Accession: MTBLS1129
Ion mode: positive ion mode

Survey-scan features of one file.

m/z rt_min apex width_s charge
280.095 7.51 6.7e3 8 -
77.037 7.51 5.3e3 2 -
132.054 7.51 3.4e3 5 -
340.299 7.51 3.3e3 3 -
201.975 7.51 3.6e3 20 -
256.263 7.52 1.4e4 5 -
354.283 7.52 4.7e3 10 -
403.279 7.52 3.9e3 2 -
378.296 7.52 7.2e3 9 -
381.300 7.52 4.2e3 3 -
237.219 7.54 1.8e4 3 1
484.437 7.54 9.9e3 3 -
311.152 7.54 6.8e3 2 1
219.210 7.54 6.8e3 4 -
352.178 7.54 6.3e3 2 -
237.222 7.54 1.9e4 2 -
510.450 7.55 8.4e3 4 1
796.550 7.55 8.0e3 2 1
378.185 7.55 7.2e3 3 2
455.181 7.56 2.2e4 3 1
368.198 7.56 2.0e4 3 2
377.185 7.56 1.5e4 3 2
159.076 7.56 1.4e4 3 -
714.740 7.56 1.4e4 2 -
473.416 7.56 9.8e3 2 -
753.359 7.56 7.0e3 2 1
325.138 7.56 6.0e3 3 -
529.251 7.56 5.5e3 3 1
360.212 7.56 5.3e3 2 2
456.181 7.56 5.0e3 2 1
582.371 7.56 4.1e3 5 -
755.491 7.56 4.0e3 3 1
735.670 7.56 1.8e4 3 -
804.397 7.56 1.0e4 3 1
633.517 7.57 5.6e3 3 1
354.289 7.57 4.0e3 3 -
703.448 7.57 3.9e3 3 1
777.373 7.57 3.7e3 3 1
757.374 7.57 7.9e3 3 1
787.410 7.57 5.4e3 3 1
189.124 7.57 5.0e3 3 -
358.164 7.57 4.7e3 3 -
669.416 7.58 1.9e4 5 1
717.892 7.58 7.0e3 2 -
151.147 7.58 5.1e3 3 -
175.147 7.58 5.0e3 3 -
705.586 7.58 4.8e3 13 1
193.121 7.58 4.5e3 3 -
429.157 7.58 3.5e3 6 -
443.120 7.58 3.4e3 4 -
118.065 7.58 2.5e4 15 -
306.572 7.58 2.5e4 2 -
359.165 7.58 2.4e4 4 1
687.389 7.58 1.8e4 4 1
207.137 7.58 1.8e4 3 1
780.550 7.58 1.1e4 4 1
245.224 7.58 1.0e4 3 -
217.158 7.58 1.0e4 1 -
627.533 7.58 1.0e4 28 1
739.387 7.58 1.0e4 3 -
128.061 7.58 9.2e3 3 -
703.572 7.58 8.5e3 30 1
203.178 7.58 8.2e3 3 -
249.185 7.58 8.0e3 4 -
115.053 7.58 7.8e3 3 -
131.085 7.58 7.7e3 3 -
177.163 7.58 6.6e3 3 -
135.116 7.58 6.5e3 4 -
209.152 7.58 6.3e3 3 -
185.129 7.58 6.3e3 2 -
171.115 7.58 6.1e3 3 -
755.376 7.58 5.7e3 3 -
191.178 7.58 5.4e3 3 -
346.271 7.58 5.0e3 3 -
121.100 7.58 5.0e3 3 -
105.069 7.58 4.9e3 3 -
161.096 7.58 4.7e3 4 -
740.484 7.58 4.6e3 5 -
577.518 7.58 4.4e3 25 1
145.101 7.58 4.2e3 3 -
832.579 7.58 4.2e3 4 1
712.446 7.58 4.2e3 3 -
548.295 7.58 3.9e3 12 -
119.085 7.58 3.9e3 3 -
129.069 7.58 3.8e3 3 -
117.069 7.58 3.7e3 3 -
163.147 7.58 3.7e3 3 -
726.553 7.58 3.7e3 4 -
137.132 7.58 3.7e3 3 -
609.485 7.58 3.6e3 3 1
629.546 7.58 3.5e3 13 1
786.597 7.59 1.8e4 49 -
687.384 7.59 1.7e4 3 1
675.432 7.59 1.6e4 3 1
417.197 7.59 1.2e4 4 1
605.549 7.59 1.1e4 30 1
364.162 7.59 1.1e4 5 -
223.167 7.59 7.3e3 3 -
249.181 7.59 7.2e3 3 -
603.532 7.59 6.5e3 21 1
91.054 7.59 5.4e3 3 -
850.554 7.59 4.7e3 4 1
147.116 7.59 4.5e3 3 -
756.541 7.59 3.8e3 3 1
806.564 7.59 3.3e3 3 1
766.569 7.59 3.3e3 3 -
685.386 7.59 3.3e3 4 1
411.181 7.59 8.5e3 6 -
768.584 7.59 6.4e3 3 -
485.185 7.59 6.3e3 3 1
727.568 7.59 5.9e3 4 1
167.105 7.59 4.5e3 4 -
471.332 7.59 3.8e3 29 -
480.346 7.60 2.2e4 3 1
502.327 7.60 5.1e3 3 1
716.395 7.60 5.0e3 2 -
425.286 7.61 2.0e4 3 1
171.141 7.61 4.1e3 3 -
283.278 7.62 5.3e3 3 -
237.219 7.62 7.6e3 3 -
142.982 7.62 3.3e3 3 -
538.345 7.63 5.0e3 6 -
149.082 7.64 5.5e3 4 -
516.391 7.64 3.6e3 4 -
111.090 7.64 3.5e3 10 -
546.486 7.65 5.2e3 5 1
387.181 7.65 1.6e4 4 1
369.211 7.65 9.5e3 3 -
174.127 7.65 5.0e3 3 -
247.167 7.65 3.7e3 7 -
182.961 7.66 4.1e3 66 -
443.215 7.67 7.8e3 3 -
798.539 7.67 5.0e3 4 -
511.204 7.67 4.8e3 2 1
546.354 7.67 3.6e3 2 -
175.147 7.68 9.9e3 3 -
832.577 7.68 9.3e3 3 1
806.565 7.68 8.5e3 3 1
149.131 7.68 7.6e3 2 -
179.141 7.68 6.6e3 3 -
259.242 7.68 5.5e3 3 -
165.125 7.68 4.9e3 2 -
303.215 7.68 4.5e3 3 1
689.400 7.68 4.1e3 3 1
835.660 7.68 3.9e3 3 1
158.153 7.68 3.6e3 35 -
543.478 7.68 3.6e3 3 1
121.100 7.68 3.5e3 4 -
335.165 7.68 2.5e4 4 1
725.553 7.68 2.3e4 3 1
461.188 7.68 1.8e4 3 1
850.551 7.68 1.6e4 3 1
768.582 7.68 1.5e4 3 1
707.376 7.68 1.5e4 3 -
727.569 7.68 1.4e4 3 1
627.433 7.68 1.4e4 2 -
639.392 7.68 1.2e4 3 1
344.241 7.68 9.4e3 3 -
161.132 7.68 9.0e3 3 -
189.164 7.68 8.9e3 3 -
193.158 7.68 8.0e3 3 -
360.221 7.68 8.0e3 3 -
147.116 7.68 7.2e3 3 -
163.148 7.68 6.7e3 3 -
794.596 7.68 6.7e3 3 1
207.174 7.68 6.6e3 3 -
341.159 7.68 6.5e3 4 -
133.099 7.68 6.4e3 2 -
766.569 7.68 6.4e3 4 1
709.369 7.68 6.3e3 3 -
796.582 7.68 5.8e3 3 1
876.569 7.68 5.6e3 4 -
775.357 7.68 5.4e3 3 1
941.602 7.68 5.2e3 3 1
695.420 7.68 4.9e3 2 1
834.598 7.68 4.8e3 3 -
383.277 7.68 4.7e3 10 1
119.084 7.68 4.4e3 3 -
263.530 7.68 4.2e3 2 -
105.069 7.68 4.2e3 3 -
782.851 7.68 4.1e3 2 -
790.561 7.68 4.1e3 10 1
753.581 7.68 4.1e3 3 -
507.244 7.68 4.1e3 2 -
109.101 7.68 3.8e3 2 -
816.588 7.68 3.7e3 4 1
824.541 7.68 3.5e3 2 -
462.186 7.68 3.4e3 2 -
481.268 7.68 3.3e3 3 -
756.547 7.69 9.3e3 3 1
217.107 7.69 7.2e3 3 -
221.224 7.69 5.5e3 3 -
775.366 7.69 5.1e3 3 1
414.266 7.69 4.9e3 8 -
91.054 7.69 4.6e3 3 -
334.163 7.69 3.9e3 4 -
723.490 7.69 3.4e3 4 -
469.232 7.69 8.9e3 4 1
341.164 7.69 7.3e3 4 -
400.303 7.70 3.8e3 26 1
485.273 7.70 3.4e3 2 -
247.244 7.70 1.2e4 3 1
379.281 7.70 1.2e4 3 1
247.241 7.71 1.3e4 3 1
457.347 7.71 3.6e3 6 -
441.250 7.71 6.4e3 3 1
363.269 7.71 3.6e3 3 2
429.298 7.72 1.7e4 3 1
649.466 7.72 3.6e3 3 1
407.316 7.72 1.0e4 2 1
425.214 7.72 5.8e3 4 -
363.263 7.72 3.6e3 3 -
353.265 7.73 1.8e4 4 -
415.235 7.73 1.3e4 4 -
350.259 7.73 4.6e3 2 2
205.632 7.73 3.8e3 3 -
239.237 7.73 4.4e3 3 -
627.533 7.74 5.7e3 12 -
399.252 7.74 3.8e3 5 -
220.026 7.74 3.8e3 7 -
149.082 7.77 5.6e3 26 -
133.063 7.77 3.9e3 11 -
110.070 7.77 5.2e3 14 -
407.257 7.78 8.5e3 13 1
554.320 7.78 4.8e3 3 1
583.324 7.78 4.6e3 17 1
752.516 7.78 4.0e3 44 1
492.348 7.78 3.5e3 4 -
384.309 7.78 3.4e3 3 -
210.127 7.78 1.2e4 3 1
425.212 7.78 5.9e3 4 -
229.139 7.79 7.3e3 16 -
280.095 7.80 4.2e3 8 -
471.331 7.80 4.1e3 36 -
331.262 7.80 1.4e4 3 1
574.384 7.80 1.0e4 4 1
375.227 7.81 1.7e4 3 -
484.469 7.81 3.7e3 3 -
414.265 7.81 3.7e3 3 -
447.249 7.81 1.5e4 14 1
494.316 7.81 9.4e3 29 -
104.106 7.81 7.1e3 6 -
362.240 7.81 5.4e3 11 -
541.175 7.81 3.3e3 3 -
415.214 7.81 3.3e3 5 -
441.252 7.82 2.1e4 4 1
623.315 7.82 1.0e4 20 1
227.627 7.82 5.1e3 4 2
481.206 7.82 5.0e3 4 -
554.422 7.82 4.7e3 3 -
368.284 7.82 4.3e3 2 2
743.560 7.82 3.6e3 3 -
376.273 7.82 1.4e4 3 2
822.468 7.82 1.0e4 3 1
385.260 7.82 5.5e3 3 2
558.352 7.83 1.6e4 3 1
582.367 7.83 7.2e3 23 -
111.020 7.83 4.7e3 6 -
580.333 7.83 4.0e3 4 -
218.151 7.83 4.0e3 1 -
758.568 7.84 5.8e3 34 -
705.586 7.84 3.4e3 8 -
197.172 7.84 2.5e4 97 -
578.417 7.84 1.4e4 5 1
600.398 7.84 5.2e3 4 1
364.185 7.84 4.8e3 3 -
363.182 7.85 2.2e4 3 1
351.226 7.85 1.3e4 3 1
289.250 7.85 5.1e3 3 -
810.600 7.85 3.8e3 4 -
579.419 7.85 3.4e3 5 -
645.296 7.85 4.1e3 16 1
345.208 7.85 3.6e3 3 -
725.551 7.85 3.6e3 8 -
780.545 7.85 3.6e3 8 1
539.348 7.87 2.2e4 3 1
355.070 7.87 7.9e3 3 1
400.305 7.87 4.3e3 39 -
457.348 7.87 3.3e3 5 -
371.101 7.87 1.0e4 2 1
489.359 7.88 8.4e3 44 -
280.095 7.89 4.5e3 8 -
91.505 7.89 1.6e4 24 -
165.989 7.90 1.0e4 97 -
89.506 7.90 3.3e3 17 -
100.510 7.90 5.7e3 23 -
709.493 7.90 4.6e3 51 -
69.994 7.90 4.0e3 25 -
99.513 7.91 1.3e4 23 -
143.959 7.91 9.2e3 24 -
100.956 7.91 6.7e3 23 -
98.961 7.91 1.7e4 23 -
665.464 7.91 8.0e3 87 -
247.163 7.91 4.6e3 4 -
140.996 7.92 1.4e4 38 -
167.988 7.92 4.6e3 26 -
627.532 7.92 3.9e3 15 -
91.008 7.92 3.3e3 22 -
565.364 7.93 2.0e4 3 1
217.104 7.93 1.2e4 26 -
229.142 7.93 8.4e3 4 -
111.091 7.93 5.8e3 10 -
184.986 7.94 1.5e4 24 -
669.291 7.94 3.6e3 3 1
428.334 7.94 1.1e4 12 -
118.122 7.94 1.0e4 4 -
472.362 7.95 1.1e4 12 1
667.557 7.95 7.7e3 3 1
145.953 7.95 4.2e3 23 -
384.309 7.95 3.7e3 8 -
186.980 7.96 6.0e3 23 -
604.436 7.96 4.2e3 12 -
414.274 7.96 3.4e3 2 -
867.537 7.96 3.3e3 23 -
473.298 7.96 4.4e3 3 -
450.287 7.97 7.8e3 4 -
494.586 7.97 6.1e3 3 -
322.345 7.97 3.4e3 4 -
230.141 7.97 3.3e3 9 -
229.139 7.98 8.6e3 3 -
134.117 7.98 5.1e3 61 -
150.101 7.99 5.1e3 17 -
220.026 7.99 4.6e3 14 -
177.112 7.99 3.3e3 26 -
389.199 8.00 1.8e4 3 1
387.199 8.00 6.0e3 3 1
284.295 8.01 2.4e4 2 -
332.333 8.01 1.8e4 2 -
312.326 8.01 1.3e4 2 -
310.310 8.01 8.7e3 1 -
393.213 8.01 8.4e3 2 -
542.357 8.01 1.9e4 4 -
496.373 8.01 1.4e4 5 1
445.229 8.01 5.9e3 2 1
247.167 8.01 4.9e3 8 -
513.218 8.01 4.0e3 4 1
725.547 8.01 3.3e3 6 -
564.339 8.02 5.5e3 4 -
460.269 8.02 4.7e3 15 -
466.532 8.02 4.0e3 4 1
321.314 8.02 3.6e3 5 -
422.302 8.02 1.5e4 7 1
406.537 8.02 8.4e3 3 -
360.323 8.02 4.9e3 8 -
445.334 8.02 4.4e3 59 -
497.385 8.02 3.7e3 5 -
577.413 8.03 1.4e4 82 1
89.507 8.03 3.4e3 20 -
150.101 8.03 5.2e3 10 -
384.307 8.03 4.4e3 5 -
162.105 8.03 3.9e3 3 -
605.551 8.03 3.9e3 10 -
229.139 8.04 8.4e3 3 -
787.601 8.04 7.6e3 43 -
733.433 8.04 3.6e3 3 1
167.989 8.04 3.7e3 18 -
284.910 8.04 3.5e3 4 -
230.138 8.05 3.3e3 4 -
703.574 8.06 4.2e3 3 -
746.600 8.06 4.1e3 41 1
762.588 8.06 3.6e3 22 -
538.341 8.07 1.2e4 17 -
489.351 8.07 9.5e3 3 -
517.353 8.07 3.4e3 2 -
560.405 8.08 1.4e4 6 1
421.235 8.08 4.2e3 5 -
111.020 8.08 4.0e3 3 -
158.964 8.08 1.1e4 7 -
393.216 8.08 8.0e3 2 -
798.537 8.08 7.4e3 8 -
517.130 8.08 6.0e3 2 1
659.375 8.08 5.3e3 2 1
586.419 8.08 5.3e3 5 1
824.539 8.08 4.7e3 5 1
728.566 8.08 3.5e3 3 -
625.391 8.09 1.9e4 40 -
437.192 8.09 1.8e4 8 1
469.230 8.09 1.1e4 6 -
226.952 8.09 9.1e3 7 -
393.220 8.09 7.6e3 4 1
447.249 8.09 6.7e3 8 1
449.143 8.09 6.0e3 3 -
867.540 8.09 5.9e3 9 1
586.428 8.09 5.2e3 2 -
301.209 8.09 5.0e3 3 -
833.586 8.09 4.2e3 3 -
369.196 8.09 3.9e3 3 -
670.421 8.09 3.8e3 8 -
248.059 8.10 3.3e3 5 -
494.319 8.11 1.0e4 11 -
546.392 8.12 7.7e3 5 -
546.385 8.12 7.3e3 6 1
713.441 8.12 5.9e3 41 -
339.287 8.13 8.5e3 16 1
876.565 8.13 7.7e3 8 -
557.219 8.13 4.5e3 11 1
165.115 8.13 3.3e3 3 -
681.576 8.13 2.0e4 3 1
217.107 8.13 1.0e4 3 -
359.239 8.13 8.1e3 40 -
